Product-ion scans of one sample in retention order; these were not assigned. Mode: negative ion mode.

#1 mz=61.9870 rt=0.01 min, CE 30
strong (>30%): 61.9870

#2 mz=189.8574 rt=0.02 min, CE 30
strong (>30%): 143.8642 161.8749
medium (5-30%): 61.9870 101.9507 189.8575
weak (<5%): 145.9407

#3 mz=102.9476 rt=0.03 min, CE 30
strong (>30%): 58.9577 87.9241
medium (5-30%): 51.0577 55.3515 57.7108 60.8198 72.1128

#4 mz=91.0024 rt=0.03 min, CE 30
strong (>30%): 84.3226

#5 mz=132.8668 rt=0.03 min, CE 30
strong (>30%): 132.8668
weak (<5%): 122.0170

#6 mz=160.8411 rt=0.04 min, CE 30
strong (>30%): 160.8413
weak (<5%): 59.0124 73.0282

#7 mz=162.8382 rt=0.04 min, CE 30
strong (>30%): 162.8383
medium (5-30%): 61.9870

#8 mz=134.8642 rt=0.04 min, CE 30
strong (>30%): 134.8643
weak (<5%): 134.8907

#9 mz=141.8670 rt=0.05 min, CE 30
strong (>30%): 141.8672
weak (<5%): 67.0144 91.7243

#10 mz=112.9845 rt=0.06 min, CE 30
strong (>30%): 57.0827 59.1031 68.9947 70.2520 70.8911 74.2558

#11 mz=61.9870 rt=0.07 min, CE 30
strong (>30%): 61.9870

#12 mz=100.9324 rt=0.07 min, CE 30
strong (>30%): 100.9323
medium (5-30%): 59.0125 73.0280 78.1060

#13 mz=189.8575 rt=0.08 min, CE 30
strong (>30%): 143.8642 161.8748
medium (5-30%): 61.9870 189.8576
weak (<5%): 101.9507

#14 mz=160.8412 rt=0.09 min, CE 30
strong (>30%): 160.8413
weak (<5%): 73.0283

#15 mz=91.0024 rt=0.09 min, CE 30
strong (>30%): 50.0633 61.3944

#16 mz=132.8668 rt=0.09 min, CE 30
strong (>30%): 132.8668
weak (<5%): 71.0126 89.0998 115.0025

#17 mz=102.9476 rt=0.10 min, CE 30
strong (>30%): 58.9576 62.6700 63.2292 71.8021 87.9242

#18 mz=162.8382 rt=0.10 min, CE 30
strong (>30%): 162.8383
medium (5-30%): 61.9870

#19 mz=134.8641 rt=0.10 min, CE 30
strong (>30%): 134.8644
weak (<5%): 134.8939

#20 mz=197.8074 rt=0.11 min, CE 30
strong (>30%): 160.8413 162.8383 197.8074
medium (5-30%): 61.9870 123.9008 141.9116 153.8990
weak (<5%): 103.9193

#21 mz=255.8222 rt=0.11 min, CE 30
strong (>30%): 219.8452
medium (5-30%): 255.8224

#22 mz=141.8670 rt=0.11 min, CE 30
strong (>30%): 141.8671
weak (<5%): 55.8704 60.5574 65.1921 65.6732 72.8878 74.7779 75.8829

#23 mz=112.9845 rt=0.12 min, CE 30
strong (>30%): 68.9944 73.8999 75.5397

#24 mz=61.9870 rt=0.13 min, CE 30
strong (>30%): 61.9870

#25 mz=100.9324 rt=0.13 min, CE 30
strong (>30%): 100.9325
medium (5-30%): 73.0283

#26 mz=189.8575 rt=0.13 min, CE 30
strong (>30%): 143.8642 161.8749
medium (5-30%): 61.9870 189.8576
weak (<5%): 101.9505

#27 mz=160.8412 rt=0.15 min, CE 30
strong (>30%): 160.8413
weak (<5%): 73.0282

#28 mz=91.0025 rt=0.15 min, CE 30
strong (>30%): 57.1061

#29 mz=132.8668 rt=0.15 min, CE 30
strong (>30%): 132.8668
weak (<5%): 71.0125 113.8485 115.0028

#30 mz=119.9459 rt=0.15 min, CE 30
strong (>30%): 61.9870
weak (<5%): 58.9387 101.4048

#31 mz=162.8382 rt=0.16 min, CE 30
strong (>30%): 162.8383
medium (5-30%): 61.9871

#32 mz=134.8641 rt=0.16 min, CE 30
strong (>30%): 134.8643
weak (<5%): 134.8935

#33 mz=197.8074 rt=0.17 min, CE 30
strong (>30%): 160.8413 162.8383 197.8075
medium (5-30%): 61.9870 141.9116 153.8990
weak (<5%): 103.9188 123.9011

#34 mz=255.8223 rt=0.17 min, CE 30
strong (>30%): 219.8451
weak (<5%): 255.8235

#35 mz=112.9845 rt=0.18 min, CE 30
strong (>30%): 68.9944 83.2105 83.3348 94.8752

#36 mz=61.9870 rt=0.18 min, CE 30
strong (>30%): 61.9870

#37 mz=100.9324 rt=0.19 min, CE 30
strong (>30%): 100.9324
medium (5-30%): 73.0284

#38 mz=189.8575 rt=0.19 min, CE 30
strong (>30%): 143.8642 161.8749
medium (5-30%): 61.9870 189.8574
weak (<5%): 101.9509

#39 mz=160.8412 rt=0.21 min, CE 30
strong (>30%): 160.8413
weak (<5%): 73.0282

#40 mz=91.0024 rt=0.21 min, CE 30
strong (>30%): 60.6338 62.5654 63.2626 72.7529 89.0764

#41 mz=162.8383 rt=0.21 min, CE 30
strong (>30%): 162.8383
medium (5-30%): 61.9870

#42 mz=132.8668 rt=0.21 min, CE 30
strong (>30%): 132.8669
weak (<5%): 56.0257 71.0122 115.0024

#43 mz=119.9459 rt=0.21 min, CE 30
strong (>30%): 61.9870
weak (<5%): 54.9423 61.8605 66.5043 95.5719

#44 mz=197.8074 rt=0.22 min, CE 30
strong (>30%): 160.8412 162.8383 197.8075
medium (5-30%): 61.9871 141.9115 153.8991
weak (<5%): 103.9190 123.9006

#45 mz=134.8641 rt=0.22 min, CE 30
strong (>30%): 134.8644
weak (<5%): 103.1048

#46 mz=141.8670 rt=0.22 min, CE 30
strong (>30%): 141.8673
weak (<5%): 66.0225 81.0262 102.9360 111.1228

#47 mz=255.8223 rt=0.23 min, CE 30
strong (>30%): 219.8452
weak (<5%): 255.8229

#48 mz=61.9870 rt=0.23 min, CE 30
strong (>30%): 61.9870

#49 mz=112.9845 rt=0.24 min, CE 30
strong (>30%): 66.7019 68.9945

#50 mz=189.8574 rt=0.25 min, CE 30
strong (>30%): 143.8642 161.8749
medium (5-30%): 61.9870 189.8576
weak (<5%): 101.9507

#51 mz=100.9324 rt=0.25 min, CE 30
strong (>30%): 100.9324
medium (5-30%): 59.0125 73.0282

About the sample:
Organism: Arabidopsis thaliana
Acquired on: Thermo Q Exactive HF hybrid Orbitrap
Sample: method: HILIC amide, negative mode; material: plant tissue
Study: Arabidopsis Nit1 knockout metabolomics
Accession: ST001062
